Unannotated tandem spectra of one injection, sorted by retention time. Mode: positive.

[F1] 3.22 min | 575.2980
    169.026=16
    197.133=20
    208.021=14
    209.140=13
    225.162=16
    227.150=22
    263.177=12
    291.213=14
    293.190=12
    307.244=17
    317.227=72
    318.229=27
    335.237=100
    336.233=26
    353.253=32
    378.282=21
    503.257=33
    504.237=30

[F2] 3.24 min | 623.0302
    289.947=9
    291.942=5
    331.958=18
    351.960=10
    353.959=7
    373.964=7
    393.965=26
    413.978=15
    415.970=16
    455.990=23
    457.985=6
    475.996=21
    477.989=39
    540.004=100
    541.010=17
    558.017=36
    559.013=6
    623.031=91

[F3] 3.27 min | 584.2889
    178.017=83
    385.308=14
    395.298=50
    396.301=16
    411.248=21
    413.304=82
    414.305=23
    429.260=47
    431.315=83
    432.317=33
    489.321=12
    507.329=100
    508.336=13
    512.245=13
    530.258=14
    548.231=12
    548.263=19
    566.268=17

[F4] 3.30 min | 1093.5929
    335.236=35
    460.250=41
    461.255=12
    478.262=72
    479.264=18
    490.261=62
    491.265=18
    496.272=71
    497.274=20
    508.272=100
    509.274=28
    514.282=24
    526.283=81
    527.284=26
    532.292=21
    544.293=36
    562.303=42
    563.309=14

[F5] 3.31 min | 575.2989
    169.028=24
    208.028=17
    209.131=16
    211.146=10
    223.147=14
    227.139=19
    253.167=11
    317.224=57
    318.234=19
    335.238=100
    336.243=22
    353.247=24
    354.247=16
    378.278=14
    396.294=14
    503.256=32
    504.256=16
    521.262=11

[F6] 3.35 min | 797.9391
    317.224=4
    335.236=28
    336.238=7
    353.247=9
    460.251=69
    461.254=20
    462.252=6
    478.261=100
    479.265=29
    480.263=8
    496.272=87
    497.275=26
    498.273=8
    514.281=28
    515.288=8
    532.293=22
    533.298=7

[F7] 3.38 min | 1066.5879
    335.236=20
    336.240=6
    353.247=5
    460.250=63
    461.254=20
    462.253=7
    478.261=100
    479.264=32
    480.263=10
    496.271=100
    497.275=32
    498.273=10
    514.282=30
    515.285=10
    532.292=29
    533.296=9
    1063.583=10
    1064.586=7

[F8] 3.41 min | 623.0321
    269.938=4
    289.945=7
    290.929=5
    331.955=12
    351.960=9
    353.952=5
    393.970=19
    413.976=16
    415.971=13
    455.987=18
    457.983=7
    475.995=23
    477.987=37
    478.986=5
    540.007=99
    541.008=11
    558.018=36
    623.032=100

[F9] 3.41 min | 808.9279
    335.236=34
    336.240=8
    353.244=9
    460.251=76
    461.255=21
    478.261=100
    479.267=29
    480.264=10
    496.271=77
    497.272=29
    498.273=8
    514.282=23
    518.244=19
    532.294=15
    536.259=15
    554.275=77
    555.279=23
    556.276=10

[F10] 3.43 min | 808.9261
    335.236=40
    336.240=9
    353.246=9
    460.251=79
    461.253=22
    478.262=100
    479.263=29
    480.259=9
    496.272=70
    497.275=20
    514.284=19
    518.244=21
    519.247=7
    532.291=11
    536.257=15
    554.275=55
    555.280=14
    556.275=9

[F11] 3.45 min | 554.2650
    148.006=21
    335.236=6
    393.241=5
    411.249=5
    429.263=11
    482.222=19
    483.225=8
    484.219=5
    500.232=20
    501.237=9
    502.235=4
    518.241=45
    519.245=19
    520.241=11
    536.253=41
    537.253=18
    538.253=9
    554.263=100

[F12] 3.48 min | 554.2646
    148.006=7
    393.239=2
    429.258=3
    470.223=2
    482.222=16
    483.222=7
    484.220=5
    500.234=19
    501.234=8
    502.231=5
    518.243=37
    519.246=16
    520.241=10
    536.253=39
    537.253=17
    538.253=11
    539.259=2
    554.262=100

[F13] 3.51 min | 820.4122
    335.236=38
    460.257=44
    466.353=26
    478.263=54
    479.272=21
    482.217=27
    496.268=36
    500.239=35
    518.243=100
    519.245=48
    520.245=33
    536.253=68
    537.230=13
    537.260=16
    538.250=14
    554.263=88
    555.269=39
    556.269=24

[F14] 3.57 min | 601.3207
    126.023=64
    381.280=14
    393.275=35
    394.286=15
    411.289=13
    518.294=100
    519.294=32
    531.288=19
    536.301=43
    537.305=21
    554.310=14
    558.266=18
    576.286=52
    577.291=27
    578.289=23
    594.296=61
    595.295=35
    596.307=19

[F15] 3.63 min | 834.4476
    397.309=33
    398.312=11
    415.319=100
    416.324=28
    417.327=6
    433.330=88
    434.333=26
    451.340=15
    477.272=4
    491.330=6
    495.278=11
    513.287=34
    514.291=10
    515.291=5
    553.266=7
    571.279=35
    572.282=13
    573.278=10

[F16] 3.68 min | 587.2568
    126.025=2
    393.273=1
    397.311=1
    471.280=1
    489.288=2
    507.307=1
    518.293=2
    533.233=1
    536.276=1
    536.296=1
    551.231=2
    569.246=12
    570.246=4
    571.272=3
    572.281=2
    573.280=1
    585.233=1
    587.256=100

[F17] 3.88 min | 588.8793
    126.024=6
    129.141=6
    146.166=100
    147.171=8
    208.067=5
    213.165=3
    227.143=4
    319.239=5
    337.251=24
    338.254=7
    462.267=64
    463.267=18
    464.264=5
    480.279=8

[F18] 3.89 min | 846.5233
    146.166=100
    147.167=8
    337.252=12
    338.251=4
    462.265=76
    463.269=23
    464.267=8
    480.276=40
    481.281=12
    482.276=4
    498.284=23
    499.288=6
    516.299=7
    517.309=3
    661.457=49
    662.457=18
    663.456=5

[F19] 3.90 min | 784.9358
    319.241=4
    337.252=22
    338.253=6
    413.265=8
    462.265=100
    463.267=25
    464.262=10
    480.278=47
    481.280=14
    484.250=5
    498.288=24
    499.297=7
    502.261=6
    516.297=9
    520.270=19
    521.273=5
    538.280=71
    539.283=22

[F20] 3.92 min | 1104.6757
    146.166=35
    147.171=5
    462.266=41
    463.263=10
    480.279=41
    481.279=13
    498.288=40
    499.292=15
    500.289=4
    516.295=26
    517.306=11
    661.305=4
    661.456=100
    662.462=34
    663.455=12
    1031.594=26
    1032.598=16
    1033.599=9

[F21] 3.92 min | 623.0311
    125.993=5
    289.944=7
    291.937=5
    329.959=5
    331.954=12
    351.958=7
    353.954=6
    393.970=20
    413.975=15
    415.971=15
    455.986=17
    457.985=6
    475.992=25
    477.988=37
    540.006=100
    541.006=12
    558.016=36
    623.030=95

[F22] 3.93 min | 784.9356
    337.252=23
    338.253=6
    413.265=8
    451.352=5
    462.265=100
    463.267=32
    464.267=10
    480.277=48
    481.278=12
    484.239=5
    498.287=22
    499.288=6
    502.259=9
    516.296=8
    520.268=17
    538.279=78
    539.283=26
    540.279=9

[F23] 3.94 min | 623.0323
    269.938=5
    289.944=7
    331.955=14
    351.962=8
    353.953=5
    393.971=21
    413.977=15
    415.969=14
    455.987=20
    457.981=6
    475.993=22
    477.989=35
    478.977=5
    540.005=100
    541.007=12
    558.014=33
    559.011=5
    623.032=89

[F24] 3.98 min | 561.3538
    126.023=10
    138.023=20
    170.049=100
    171.053=7
    209.134=16
    213.165=18
    227.144=19
    227.180=13
    252.089=13
    253.194=16
    319.241=27
    320.245=7
    321.258=7
    337.252=66
    338.253=16
    488.281=12
    506.292=57
    507.294=17

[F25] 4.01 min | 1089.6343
    126.022=4
    462.270=4
    520.309=100
    521.311=33
    522.310=10
    538.319=54
    539.323=17
    540.322=6
    556.329=39
    557.333=12
    558.333=4
    574.340=19
    575.342=6

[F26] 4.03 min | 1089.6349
    126.023=4
    462.266=4
    520.308=100
    521.312=32
    522.309=9
    538.319=53
    539.322=18
    540.320=5
    556.329=37
    557.333=12
    558.331=3
    574.340=18
    575.346=6

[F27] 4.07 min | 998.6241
    126.023=8
    395.290=3
    520.307=100
    521.312=32
    522.310=10
    538.317=38
    539.321=12
    540.322=4
    556.329=19
    557.331=6
    574.339=7

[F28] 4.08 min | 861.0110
    126.023=5
    520.308=100
    521.312=33
    522.311=10
    538.318=53
    539.321=17
    540.319=6
    556.329=38
    557.332=13
    558.332=4
    574.339=20
    575.344=7

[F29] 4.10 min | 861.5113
    126.023=6
    520.307=100
    521.311=34
    522.310=10
    538.318=53
    539.322=19
    540.320=6
    556.329=39
    557.334=14
    558.331=4
    574.339=20
    575.343=7

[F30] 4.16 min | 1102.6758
    520.309=55
    521.313=18
    522.315=5
    538.319=61
    539.322=21
    540.321=7
    556.329=88
    557.332=30
    558.329=11
    574.340=100
    575.343=31
    576.345=12
    596.323=4

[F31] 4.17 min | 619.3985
    126.023=10
    289.943=7
    331.953=14
    351.958=8
    353.956=5
    393.971=23
    413.977=13
    415.970=13
    455.988=21
    457.987=5
    475.993=24
    477.988=38
    520.308=26
    521.306=9
    540.005=100
    541.009=8
    557.924=5
    558.019=37

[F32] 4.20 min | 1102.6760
    520.308=61
    521.312=19
    522.304=6
    538.320=67
    539.323=23
    540.319=7
    556.329=87
    557.332=29
    558.329=8
    574.340=100
    575.341=32
    576.338=11
    577.340=4
    596.324=14
    597.325=3

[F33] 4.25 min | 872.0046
    126.021=6
    520.307=88
    521.314=29
    522.310=10
    538.317=44
    539.321=16
    540.321=6
    556.329=25
    557.335=8
    558.333=4
    560.305=7
    574.337=11
    575.344=5
    578.312=18
    579.316=6
    596.322=100
    597.324=34
    598.328=13

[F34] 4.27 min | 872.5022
    126.024=5
    395.297=4
    520.307=80
    521.313=27
    522.312=9
    538.319=41
    539.318=13
    540.317=5
    556.329=23
    557.334=12
    560.298=6
    574.345=15
    575.346=5
    578.312=16
    579.316=6
    596.321=100
    597.326=36
    598.328=12

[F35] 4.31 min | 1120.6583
    520.307=58
    521.312=19
    522.306=7
    538.216=4
    538.320=77
    539.323=25
    540.324=7
    556.330=91
    557.334=27
    558.330=8
    574.339=100
    575.343=32
    576.341=11
    596.325=11
    597.327=4
    1089.636=4

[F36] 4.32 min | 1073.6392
    126.023=5
    464.284=4
    520.308=100
    521.312=35
    522.308=10
    538.318=61
    539.323=19
    540.321=6
    556.329=30
    557.333=9
    558.328=3
    574.338=15
    575.345=5

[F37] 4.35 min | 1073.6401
    126.024=5
    464.280=4
    520.308=100
    521.311=32
    522.308=9
    538.320=64
    539.323=20
    540.321=6
    556.330=34
    557.332=11
    558.335=3
    574.339=16
    575.345=5

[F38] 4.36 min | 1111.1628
    520.306=57
    521.309=22
    522.319=8
    538.319=81
    539.322=28
    540.321=10
    556.330=94
    557.332=34
    558.333=12
    559.336=3
    574.340=100
    575.344=31
    576.344=9
    596.320=7
    597.323=3
    1073.640=6
    1074.644=4

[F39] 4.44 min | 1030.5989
    397.311=5
    415.320=6
    464.282=100
    465.285=27
    466.283=8
    482.292=18
    483.296=5
    500.301=5

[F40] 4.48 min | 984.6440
    337.252=4
    398.304=59
    399.308=17
    416.315=43
    417.319=13
    434.325=32
    435.329=9
    452.336=100
    453.339=28
    454.342=4

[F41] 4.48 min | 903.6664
    337.252=9
    398.304=100
    399.307=29
    400.311=4
    416.315=63
    417.318=17
    434.326=37
    435.329=10
    452.335=84
    453.339=24
    454.341=4

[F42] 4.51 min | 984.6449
    337.253=5
    398.305=68
    399.308=21
    400.314=3
    416.315=49
    417.320=16
    434.325=34
    435.329=10
    452.335=100
    453.339=28
    454.341=4

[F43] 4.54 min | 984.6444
    337.251=9
    381.318=4
    398.305=72
    399.312=32
    412.283=6
    416.314=50
    417.328=28
    418.334=7
    430.298=7
    434.325=40
    435.333=10
    450.328=4
    452.336=100
    453.341=28
    454.348=4
    462.267=4
    479.280=5
    497.294=5

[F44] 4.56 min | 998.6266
    337.254=21
    397.307=8
    399.327=10
    412.284=100
    413.288=31
    414.289=5
    415.322=19
    417.337=12
    430.294=100
    431.298=28
    432.303=5
    433.333=12
    448.305=43
    449.309=12
    466.316=42
    467.318=12
    469.355=7
    497.290=7

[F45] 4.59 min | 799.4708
    381.315=7
    399.325=74
    400.328=21
    401.330=4
    417.335=100
    418.339=28
    419.342=4
    435.346=6
    479.283=28
    480.285=10
    481.288=3
    497.292=43
    498.296=14
    499.294=4
    515.303=7
    533.315=6

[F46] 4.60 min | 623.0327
    289.942=6
    291.940=5
    331.954=11
    351.960=9
    353.956=5
    393.971=24
    395.970=4
    413.977=15
    415.975=13
    455.988=19
    457.983=9
    475.994=22
    477.989=39
    540.007=100
    541.013=16
    558.017=33
    559.020=5
    623.031=96

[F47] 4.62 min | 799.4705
    381.314=8
    399.325=77
    400.329=23
    417.335=100
    418.340=29
    419.341=5
    435.345=6
    479.281=36
    480.285=11
    497.292=47
    498.294=15
    499.296=5
    515.304=7
    533.314=6

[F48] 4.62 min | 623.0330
    269.937=4
    287.949=4
    289.945=7
    331.954=10
    351.961=8
    373.964=4
    393.972=22
    413.976=12
    415.972=12
    455.986=18
    457.985=5
    475.995=22
    477.989=36
    478.986=5
    540.005=92
    541.009=11
    558.016=32
    623.032=100

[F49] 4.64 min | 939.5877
    381.314=11
    399.325=88
    400.328=26
    401.331=4
    417.335=100
    418.338=28
    419.342=4
    461.269=4
    479.282=46
    480.285=15
    481.283=4
    497.293=48
    498.297=15
    499.295=5
    515.304=7
    533.315=5

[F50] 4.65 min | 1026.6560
    399.325=14
    417.336=17
    440.316=63
    441.318=18
    457.330=8
    458.327=42
    459.327=12
    475.338=13
    476.335=46
    477.337=15
    479.280=8
    494.347=100
    495.351=28
    496.354=7
    497.289=11
    520.312=10
    538.320=7
    622.030=10

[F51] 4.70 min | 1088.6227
    457.330=10
    475.339=14
    497.293=9
    502.298=15
    504.314=16
    520.311=19
    522.324=100
    523.328=30
    538.319=28
    539.325=10
    540.334=79
    541.339=22
    555.294=27
    556.329=41
    557.333=13
    558.343=46
    559.345=13
    1007.648=10

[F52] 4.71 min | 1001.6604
    381.308=17
    399.324=81
    400.329=32
    412.320=47
    413.319=17
    415.322=16
    417.334=100
    418.335=33
    430.328=45
    431.322=19
    433.329=27
    466.359=13
    470.382=31
    479.283=50
    480.283=22
    497.292=64
    498.296=20
    550.343=12

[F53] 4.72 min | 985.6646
    363.303=8
    381.314=33
    382.318=10
    398.305=9
    399.324=91
    400.328=31
    416.313=5
    417.335=100
    418.339=27
    452.338=10
    479.281=60
    480.284=16
    481.286=5
    497.292=77
    498.297=23
    499.292=7
    515.306=8
    533.315=6

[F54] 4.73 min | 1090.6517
    475.339=3
    504.314=10
    520.306=3
    522.324=100
    523.327=32
    524.325=10
    540.334=33
    541.338=11
    558.345=9

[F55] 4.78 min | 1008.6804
    126.022=4
    522.323=100
    523.328=35
    524.325=9
    540.336=14
    541.335=4

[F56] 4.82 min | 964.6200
    126.022=7
    522.325=100
    523.327=36
    524.321=11
    540.336=12

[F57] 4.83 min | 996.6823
    126.023=3
    522.324=100
    523.326=32
    524.326=9
    540.334=16
    541.338=5

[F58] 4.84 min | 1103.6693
    520.300=5
    522.325=100
    523.328=33
    524.322=7
    538.321=9
    540.335=76
    541.337=28
    542.336=8
    556.325=7
    558.345=40
    559.354=15
    560.342=5
    574.341=6
    580.323=7

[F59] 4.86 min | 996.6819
    126.023=3
    522.324=100
    523.327=31
    524.326=9
    540.334=16
    541.337=5

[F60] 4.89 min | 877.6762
    129.090=5
    241.192=3
    253.198=5
    323.270=7
    349.287=11
    353.259=4
    354.251=4
    367.302=17
    368.306=6
    371.255=3
    385.307=100
    386.310=31
    387.310=3
    397.312=3
    403.317=47
    404.320=14

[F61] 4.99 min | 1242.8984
    355.262=24
    356.266=6
    373.272=64
    374.275=15
    391.283=10
    426.320=100
    427.323=27
    428.326=4
    431.276=20
    799.570=8
    800.576=4
    817.582=66
    818.585=34
    819.587=10
    834.607=12
    835.612=6
    839.565=14

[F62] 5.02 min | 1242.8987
    355.262=24
    356.268=6
    373.273=69
    374.276=20
    391.281=8
    426.319=100
    427.323=28
    428.328=4
    431.277=13
    799.568=6
    800.577=4
    817.582=46
    818.584=24
    819.589=7
    834.613=7
    835.613=4
    839.566=6

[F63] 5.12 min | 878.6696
    355.263=22
    356.266=6
    363.303=6
    373.271=22
    374.273=5
    381.314=52
    382.319=15
    399.325=85
    400.328=26
    413.305=13
    417.335=100
    418.338=30
    431.312=7
    435.346=10
    453.356=8
    470.382=48
    471.385=13
    475.338=18

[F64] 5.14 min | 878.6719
    355.262=22
    356.267=6
    373.273=17
    381.314=46
    382.317=12
    399.324=83
    400.329=22
    413.303=16
    414.307=6
    417.334=100
    418.339=28
    419.342=5
    431.316=9
    435.345=12
    453.356=9
    470.382=37
    471.385=11
    475.337=16

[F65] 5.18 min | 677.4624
    139.078=5
    163.150=16
    173.131=4
    205.159=7
    213.162=4
    223.171=37
    224.174=6
    233.155=10
    245.153=4
    251.165=32
    252.169=7
    269.174=49
    270.177=12
    337.248=4
    355.263=100
    356.265=24
    373.272=19
    374.278=5

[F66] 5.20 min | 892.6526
    355.264=6
    373.276=6
    413.304=100
    414.308=29
    415.317=5
    431.314=97
    432.318=30
    433.323=6
    449.325=5
    484.362=93
    485.365=28
    486.368=5
    489.319=27

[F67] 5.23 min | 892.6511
    355.261=7
    369.281=3
    373.274=6
    387.287=3
    399.323=4
    413.304=100
    414.308=30
    415.314=6
    417.336=6
    431.315=91
    432.317=29
    433.322=7
    449.328=5
    484.362=83
    485.366=23
    486.364=4
    489.316=16

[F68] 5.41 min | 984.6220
    104.109=7
    184.074=20
    383.329=4
    417.334=4
    450.297=6
    468.307=100
    469.311=25
    470.310=4

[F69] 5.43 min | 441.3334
    109.100=7
    115.069=9
    121.103=9
    133.102=11
    156.081=10
    157.104=9
    184.075=14
    185.133=8
    198.135=9
    199.150=7
    200.157=10
    227.148=7
    245.156=10
    353.249=20
    354.242=9
    385.279=9
    423.334=7
    441.335=100

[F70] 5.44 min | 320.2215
    107.091=9
    110.073=5
    133.101=4
    136.077=5
    153.061=6
    163.151=4
    180.062=5
    188.109=5
    190.129=6
    191.132=7
    205.157=9
    251.161=6
    274.160=4
    274.219=11
    275.217=5
    276.236=17
    277.235=10
    320.220=100

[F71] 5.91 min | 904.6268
    104.108=15
    184.075=40
    478.330=5
    496.337=100
    497.340=29
    498.346=6
    518.323=3

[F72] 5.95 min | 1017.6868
    104.108=11
    184.074=100
    185.078=6
    459.248=7
    478.330=4
    496.338=49
    497.344=16
    518.320=19
    519.328=8
    522.352=29
    523.356=9
    1017.691=5

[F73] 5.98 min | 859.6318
    184.070=63
    319.243=28
    335.241=30
    337.254=100
    338.255=26
    355.261=31
    379.298=46
    397.312=56
    398.315=22
    518.308=23
    733.542=43
    734.547=33
    751.564=97
    752.575=50
    769.579=80
    770.574=30
    787.585=44
    805.602=30

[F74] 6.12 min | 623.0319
    184.074=22
    268.983=8
    292.927=12
    331.957=15
    351.960=14
    393.972=27
    411.982=9
    413.974=13
    415.977=15
    455.985=26
    457.988=10
    475.965=17
    475.994=22
    477.990=47
    540.005=100
    541.009=12
    558.018=37
    623.027=95

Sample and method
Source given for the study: animalia
MS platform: maXis
Preparation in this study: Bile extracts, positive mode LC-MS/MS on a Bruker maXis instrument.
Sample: material: bile; method: positive mode LC-MS/MS, maXis
Dataset: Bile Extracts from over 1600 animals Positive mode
